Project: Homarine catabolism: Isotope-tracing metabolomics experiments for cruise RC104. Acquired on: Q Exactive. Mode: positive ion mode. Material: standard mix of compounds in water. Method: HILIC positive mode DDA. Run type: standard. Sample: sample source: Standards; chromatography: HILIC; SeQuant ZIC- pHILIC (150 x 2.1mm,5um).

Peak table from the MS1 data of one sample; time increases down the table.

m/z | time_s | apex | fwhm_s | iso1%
178.9627 | 1041 | 6.9e3 | 10 | -
99.0921 | 1043 | 7.7e3 | 55 | -
121.9732 | 1043 | 7.7e3 | 54 | -
99.0408 | 1043 | 7.2e3 | 21 | -
406.9170 | 1043 | 6.7e3 | 14 | -
358.2011 | 1044 | 1.3e4 | 18 | -
159.0157 | 1044 | 8.3e3 | 40 | -
87.0559 | 1044 | 8.2e3 | 41 | -
230.0845 | 1044 | 7.7e3 | 35 | -
368.9576 | 1044 | 7.6e3 | 14 | -
142.0040 | 1044 | 7.3e3 | 54 | -
223.0502 | 1045 | 8.8e3 | 17 | -
183.0335 | 1045 | 7.9e3 | 32 | -
115.5574 | 1045 | 7.6e3 | 14 | -
300.9654 | 1049 | 9.2e3 | 50 | -
188.9234 | 1049 | 8.8e3 | 10 | -
125.0823 | 1049 | 8.2e3 | 66 | -
170.0271 | 1052 | 8.8e3 | 54 | -
244.1907 | 1052 | 8.0e3 | 18 | -
361.9192 | 1052 | 7.8e3 | 29 | -
260.9121 | 1054 | 9.4e3 | 47 | -
184.1809 | 1054 | 7.7e3 | 17 | -
98.0798 | 1054 | 7.6e3 | 34 | -
112.0877 | 1054 | 7.1e3 | 57 | -
384.4028 | 1055 | 1.3e4 | 56 | -
101.0350 | 1055 | 7.7e3 | 16 | -
220.9900 | 1055 | 6.9e3 | 19 | -
414.9805 | 1056 | 1.0e4 | 43 | -
341.9379 | 1056 | 1.0e4 | 148 | -
142.1227 | 1056 | 9.6e3 | 57 | -
101.0795 | 1056 | 8.1e3 | 26 | -
120.0327 | 1056 | 7.3e3 | 25 | -
144.1019 | 1056 | 7.1e3 | 8 | -
103.0870 | 1058 | 1.2e4 | 11 | -
146.0811 | 1058 | 7.4e3 | 52 | -
436.3421 | 1058 | 7.0e3 | 19 | -
229.1991 | 1059 | 8.7e3 | 268 | -
199.1805 | 1059 | 8.6e3 | 43 | -
273.9515 | 1059 | 7.3e3 | 26 | -
179.0638 | 1059 | 7.0e3 | 12 | -
